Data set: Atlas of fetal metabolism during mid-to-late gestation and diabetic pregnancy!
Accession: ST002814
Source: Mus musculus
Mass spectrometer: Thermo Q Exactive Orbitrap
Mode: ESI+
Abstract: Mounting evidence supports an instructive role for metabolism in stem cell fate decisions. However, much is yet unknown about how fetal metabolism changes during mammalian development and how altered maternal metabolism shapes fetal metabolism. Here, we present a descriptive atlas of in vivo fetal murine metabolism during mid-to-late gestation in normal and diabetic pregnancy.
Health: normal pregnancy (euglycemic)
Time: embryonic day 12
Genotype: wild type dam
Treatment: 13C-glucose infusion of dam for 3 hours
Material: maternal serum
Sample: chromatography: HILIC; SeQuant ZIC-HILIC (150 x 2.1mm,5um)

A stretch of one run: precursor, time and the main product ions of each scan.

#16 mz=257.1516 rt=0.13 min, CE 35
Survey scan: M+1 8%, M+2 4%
#1 212.095  999

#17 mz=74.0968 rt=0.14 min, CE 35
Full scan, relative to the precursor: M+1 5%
#1 74.061  28
#2 74.097  999
#3 74.113  22

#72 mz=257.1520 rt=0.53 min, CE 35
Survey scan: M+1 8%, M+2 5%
#1 212.095  999

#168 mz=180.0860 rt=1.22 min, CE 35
#1 77.024  989
#2 87.952  911
#3 113.011  999

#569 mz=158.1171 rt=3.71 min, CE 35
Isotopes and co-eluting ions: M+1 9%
#1 95.086  23
#2 158.117  999

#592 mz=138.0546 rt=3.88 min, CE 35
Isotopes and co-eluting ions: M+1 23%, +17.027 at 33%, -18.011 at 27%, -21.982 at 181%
#1 96.045  138
#2 138.055  999

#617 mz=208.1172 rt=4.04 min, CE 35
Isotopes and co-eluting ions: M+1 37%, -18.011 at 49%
#1 58.066  194
#2 69.034  82
#3 85.029  585
#4 88.076  694
#5 97.029  104
#6 103.039  147
#7 120.081  220
#8 121.084  586
#9 124.076  80
#10 127.039  236
#11 132.102  72
#12 145.050  103
#13 146.117  221
#14 154.086  85
#15 167.090  124
#16 172.096  717
#17 190.107  999
#18 208.118  189

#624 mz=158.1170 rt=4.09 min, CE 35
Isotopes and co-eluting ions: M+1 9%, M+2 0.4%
#1 158.066  17
#2 158.090  10
#3 158.095  9
#4 158.117  999
#5 158.138  8
#6 158.152  7
#7 158.162  6
#8 158.177  8

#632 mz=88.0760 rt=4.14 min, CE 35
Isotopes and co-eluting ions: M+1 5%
#1 51.568  115
#2 72.081  999

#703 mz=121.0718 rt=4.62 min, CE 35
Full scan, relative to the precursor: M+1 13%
#1 61.040  999

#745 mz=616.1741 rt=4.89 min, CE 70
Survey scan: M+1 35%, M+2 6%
#1 455.094  53
#2 467.092  179
#3 468.103  158
#4 481.109  197
#5 482.120  282
#6 483.126  157
#7 495.128  58
#8 496.134  207
#9 497.142  999
#10 498.150  155

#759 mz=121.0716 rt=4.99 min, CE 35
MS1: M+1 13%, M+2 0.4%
#1 61.040  999

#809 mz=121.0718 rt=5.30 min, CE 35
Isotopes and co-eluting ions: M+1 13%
#1 61.869  797
#2 72.184  834
#3 101.440  999

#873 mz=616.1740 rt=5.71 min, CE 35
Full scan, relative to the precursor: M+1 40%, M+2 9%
#1 61.907  59
#2 498.149  88
#3 557.162  999
#4 616.175  421

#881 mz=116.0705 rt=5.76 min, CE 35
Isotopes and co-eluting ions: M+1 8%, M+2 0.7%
#1 70.066  999
#2 116.071  462

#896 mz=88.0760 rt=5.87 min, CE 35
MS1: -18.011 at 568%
#1 72.045  149
#2 72.081  999
#3 72.926  101
#4 73.768  79
#5 78.187  94

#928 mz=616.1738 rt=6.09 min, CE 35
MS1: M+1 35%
#1 61.906  62
#2 498.149  80
#3 557.162  999
#4 616.175  410

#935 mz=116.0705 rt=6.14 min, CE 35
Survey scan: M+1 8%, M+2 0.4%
#1 70.066  999
#2 116.071  497

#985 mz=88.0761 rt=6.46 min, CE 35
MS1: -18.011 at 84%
#1 67.655  139
#2 72.081  999
#3 74.278  164
#4 84.339  143

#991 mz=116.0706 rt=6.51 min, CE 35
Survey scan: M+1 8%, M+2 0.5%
#1 70.066  999
#2 116.071  451

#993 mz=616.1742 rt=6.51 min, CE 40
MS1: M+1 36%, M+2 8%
#1 61.907  51
#2 498.149  279
#3 557.162  999
#4 616.175  92

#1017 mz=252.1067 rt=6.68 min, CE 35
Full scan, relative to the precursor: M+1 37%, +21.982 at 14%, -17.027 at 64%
#1 83.050  252
#2 85.029  457
#3 86.061  803
#4 90.055  989
#5 97.029  543
#6 102.055  295
#7 104.107  574
#8 127.039  344
#9 132.066  999
#10 143.058  458
#11 170.082  705
#12 173.081  734
#13 216.087  810
#14 217.107  273

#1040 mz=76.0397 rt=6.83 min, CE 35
#1 52.434  225
#2 53.123  201
#3 55.911  204
#4 58.996  226
#5 65.401  250
#6 73.509  292
#7 76.040  999

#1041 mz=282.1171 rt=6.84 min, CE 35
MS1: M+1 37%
#1 74.061  270
#2 83.086  72
#3 85.029  212
#4 97.029  119
#5 97.101  68
#6 98.060  224
#7 102.055  362
#8 116.071  250
#9 120.065  999
#10 127.039  77
#11 144.065  363
#12 156.065  110
#13 162.076  303
#14 186.076  87
#15 198.076  89
#16 200.091  87
#17 202.071  75
#18 246.097  167

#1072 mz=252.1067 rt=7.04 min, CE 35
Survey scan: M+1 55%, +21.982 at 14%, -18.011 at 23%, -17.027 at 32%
#1 85.029  153
#2 86.060  240
#3 90.055  393
#4 97.029  213
#5 102.055  281
#6 104.107  165
#7 111.044  72
#8 125.107  64
#9 127.039  83
#10 132.065  201
#11 143.057  218
#12 154.960  64
#13 168.065  166
#14 170.081  272
#15 173.081  82
#16 188.091  484
#17 216.086  999
#18 234.097  351

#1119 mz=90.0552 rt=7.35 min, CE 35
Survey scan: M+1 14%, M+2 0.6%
#1 67.086  82
#2 71.091  82
#3 77.908  79
#4 78.004  72
#5 90.055  999

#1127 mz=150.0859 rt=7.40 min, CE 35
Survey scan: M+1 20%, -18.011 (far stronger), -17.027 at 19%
#1 86.051  623
#2 87.055  152
#3 103.078  58
#4 133.060  999
#5 150.086  78

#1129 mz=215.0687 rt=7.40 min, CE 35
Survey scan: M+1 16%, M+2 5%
#1 90.055  999
#2 126.022  223

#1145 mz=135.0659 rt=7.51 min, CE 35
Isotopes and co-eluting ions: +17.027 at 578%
#1 90.372  999
#2 99.631  855

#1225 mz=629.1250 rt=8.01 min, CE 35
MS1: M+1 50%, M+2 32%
#1 255.046  51
#2 271.077  55
#3 289.087  74
#4 315.066  999
#5 412.105  51
#6 424.105  46
#7 456.094  72
#8 514.100  181
#9 629.125  201

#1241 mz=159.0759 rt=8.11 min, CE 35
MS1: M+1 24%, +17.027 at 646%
#1 70.066  978
#2 113.071  999
#3 114.055  239
#4 115.086  67
#5 116.071  41
#6 159.076  259

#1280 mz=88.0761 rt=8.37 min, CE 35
#1 60.237  202
#2 68.692  226
#3 72.081  999

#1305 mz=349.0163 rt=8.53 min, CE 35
#1 112.099  143
#2 159.006  174
#3 169.027  119
#4 171.017  187
#5 187.001  184
#6 189.016  110
#7 199.049  272
#8 205.011  272
#9 207.974  349
#10 219.027  141
#11 231.998  172
#12 233.008  114
#13 233.043  999
#14 259.021  291
#15 261.037  271
#16 278.004  164
#17 305.027  314
#18 349.016  183

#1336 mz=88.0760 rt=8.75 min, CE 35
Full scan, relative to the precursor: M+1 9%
#1 53.322  161
#2 64.577  148
#3 69.595  161
#4 72.081  999

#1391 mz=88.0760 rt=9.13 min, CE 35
#1 67.893  125
#2 72.081  999
#3 79.902  128
#4 82.034  110

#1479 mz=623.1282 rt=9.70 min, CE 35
#1 199.075  57
#2 217.086  48
#3 225.054  208
#4 243.065  527
#5 261.075  236
#6 269.044  217
#7 287.054  999
#8 305.065  848
#9 331.044  882
#10 349.056  85

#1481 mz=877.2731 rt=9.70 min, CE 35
#1 132.065  135
#2 160.060  999
#3 247.092  44
#4 293.097  334

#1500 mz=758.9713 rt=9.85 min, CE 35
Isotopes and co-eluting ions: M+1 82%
#1 64.968  397
#2 84.081  759
#3 86.097  805
#4 110.072  619
#5 129.102  999
#6 130.088  451
#7 204.152  449
#8 224.103  478
#9 253.975  497
#10 440.824  525
#11 576.013  648
#12 731.860  619

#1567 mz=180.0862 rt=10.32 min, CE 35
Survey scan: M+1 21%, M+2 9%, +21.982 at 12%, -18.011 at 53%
#1 51.481  764
#2 57.741  710
#3 61.555  736
#4 62.400  723
#5 64.527  670
#6 64.815  792
#7 67.493  773
#8 77.039  754
#9 79.508  922
#10 103.767  859
#11 134.564  881
#12 155.508  876
#13 155.832  999

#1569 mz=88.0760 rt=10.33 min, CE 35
#1 54.588  358
#2 62.445  368
#3 72.082  999

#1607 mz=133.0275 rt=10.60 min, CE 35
#1 57.954  184
#2 71.225  195
#3 88.022  999
#4 110.725  169
#5 116.071  320

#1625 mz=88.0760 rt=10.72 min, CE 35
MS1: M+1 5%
#1 51.333  218
#2 67.294  242
#3 72.081  999

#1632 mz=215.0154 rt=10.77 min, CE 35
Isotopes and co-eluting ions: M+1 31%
#1 52.061  42
#2 52.370  36
#3 63.291  33
#4 109.385  49
#5 215.016  999

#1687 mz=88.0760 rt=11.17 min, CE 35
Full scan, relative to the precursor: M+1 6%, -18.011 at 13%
#1 54.712  248
#2 58.290  270
#3 58.427  309
#4 72.081  999

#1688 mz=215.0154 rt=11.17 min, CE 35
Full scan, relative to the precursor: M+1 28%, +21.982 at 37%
#1 50.973  283
#2 183.870  355
#3 203.094  346
#4 208.105  383
#5 215.017  999

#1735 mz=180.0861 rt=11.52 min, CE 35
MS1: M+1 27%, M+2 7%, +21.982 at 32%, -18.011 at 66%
#1 60.083  449
#2 85.029  999
#3 89.061  700
#4 97.029  606
#5 136.162  665

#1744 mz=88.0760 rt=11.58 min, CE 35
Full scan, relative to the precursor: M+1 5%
#1 50.164  277
#2 56.657  328
#3 56.864  269
#4 58.228  308
#5 65.260  341
#6 66.674  358
#7 72.082  999
#8 80.809  350
#9 86.498  355

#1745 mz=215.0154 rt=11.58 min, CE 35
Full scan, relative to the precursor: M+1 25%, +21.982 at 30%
#1 51.292  848
#2 63.850  859
#3 91.203  987
#4 91.287  927
#5 128.620  909
#6 142.892  999
#7 215.016  986

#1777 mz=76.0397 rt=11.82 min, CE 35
#1 51.494  927
#2 62.539  999
#3 66.409  895
#4 66.514  903
#5 70.583  992

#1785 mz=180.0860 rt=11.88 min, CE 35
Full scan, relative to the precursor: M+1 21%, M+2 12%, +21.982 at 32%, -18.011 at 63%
#1 51.618  799
#2 89.471  784
#3 92.155  743
#4 101.734  778
#5 104.258  769
#6 107.517  879
#7 108.766  788
#8 127.781  712
#9 135.666  720
#10 137.325  757
#11 165.017  999

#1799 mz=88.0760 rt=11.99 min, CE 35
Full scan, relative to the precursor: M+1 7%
#1 57.507  215
#2 59.830  227
#3 72.081  999
#4 76.835  286
#5 81.013  253

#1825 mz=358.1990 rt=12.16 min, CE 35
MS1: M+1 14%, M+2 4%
#1 212.094  999

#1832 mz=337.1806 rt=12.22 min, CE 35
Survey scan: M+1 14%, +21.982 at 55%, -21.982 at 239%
#1 191.076  999

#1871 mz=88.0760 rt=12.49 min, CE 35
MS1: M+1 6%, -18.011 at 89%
#1 50.360  217
#2 63.702  199
#3 68.888  222
#4 72.082  999

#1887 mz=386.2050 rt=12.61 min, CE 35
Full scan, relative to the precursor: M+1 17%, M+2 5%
#1 60.056  46
#2 116.070  65
#3 158.092  47
#4 175.119  999
#5 212.094  840

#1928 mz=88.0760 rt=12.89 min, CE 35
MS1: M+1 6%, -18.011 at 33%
#1 55.352  206
#2 58.748  222
#3 59.895  200
#4 72.082  999
#5 79.148  256
#6 84.555  221
#7 85.128  235

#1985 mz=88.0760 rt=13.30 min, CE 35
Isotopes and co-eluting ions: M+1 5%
#1 56.345  285
#2 66.637  326
#3 72.082  999

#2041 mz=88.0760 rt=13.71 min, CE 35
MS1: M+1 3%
#1 50.019  240
#2 72.082  999
#3 75.199  303
#4 80.301  354

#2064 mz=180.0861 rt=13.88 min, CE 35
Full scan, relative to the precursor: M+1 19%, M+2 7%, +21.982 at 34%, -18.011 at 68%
#1 73.818  656
#2 84.329  680
#3 85.029  999
#4 113.538  720
#5 118.436  765
#6 134.583  715
#7 174.985  985

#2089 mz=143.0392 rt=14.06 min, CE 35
#1 97.008  189
#2 102.013  43
#3 120.023  999
#4 124.938  51

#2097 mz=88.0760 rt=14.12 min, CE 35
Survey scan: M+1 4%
#1 54.520  236
#2 72.081  999
#3 74.164  264
#4 80.416  252

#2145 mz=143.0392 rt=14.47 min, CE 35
#1 97.008  165
#2 102.013  47
#3 120.024  999
#4 124.938  60

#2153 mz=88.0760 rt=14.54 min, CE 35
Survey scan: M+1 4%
#1 53.357  171
#2 56.841  172
#3 72.081  999
#4 73.754  210
#5 78.247  214
#6 84.013  208

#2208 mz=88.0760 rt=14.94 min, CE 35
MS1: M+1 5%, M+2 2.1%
#1 50.373  194
#2 57.999  259
#3 58.500  226
#4 60.909  224
#5 63.492  242
#6 63.604  231
#7 70.409  224
#8 71.193  250
#9 72.081  999
#10 72.407  247

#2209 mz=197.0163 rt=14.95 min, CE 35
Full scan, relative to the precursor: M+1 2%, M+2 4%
#1 91.061  45
#2 161.851  51
#3 174.001  853
#4 174.985  999
#5 192.012  115

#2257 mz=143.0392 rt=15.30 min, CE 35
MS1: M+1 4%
#1 97.008  164
#2 120.023  999

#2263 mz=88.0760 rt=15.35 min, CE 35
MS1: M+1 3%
#1 50.454  213
#2 59.815  318
#3 72.081  999

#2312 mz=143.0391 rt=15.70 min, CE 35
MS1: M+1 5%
#1 78.998  45
#2 97.008  170
#3 120.024  999

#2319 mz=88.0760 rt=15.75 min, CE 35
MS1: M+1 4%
#1 50.276  250
#2 57.751  268
#3 62.860  246
#4 72.082  999
#5 72.096  256
#6 73.515  280
#7 73.575  245

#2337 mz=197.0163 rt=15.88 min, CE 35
#1 75.817  52
#2 91.288  67
#3 127.469  55
#4 144.411  61
#5 174.000  902
#6 174.985  999
#7 192.011  78

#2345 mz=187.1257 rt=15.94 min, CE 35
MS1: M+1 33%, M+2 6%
#1 62.220  184
#2 88.022  999
#3 104.191  155
#4 111.633  137
#5 168.660  175
#6 187.128  500

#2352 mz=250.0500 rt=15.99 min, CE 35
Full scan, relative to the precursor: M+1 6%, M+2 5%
#1 72.033  764
#2 121.835  872
#3 219.986  857
#4 250.053  999

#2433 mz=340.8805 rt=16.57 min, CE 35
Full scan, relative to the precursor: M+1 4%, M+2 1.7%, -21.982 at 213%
#1 128.953  999
#2 234.917  44

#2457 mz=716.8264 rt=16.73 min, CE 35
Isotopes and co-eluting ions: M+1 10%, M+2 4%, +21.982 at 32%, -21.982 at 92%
#1 128.953  853
#2 340.880  40
#3 446.845  999
#4 464.855  89
#5 486.838  248
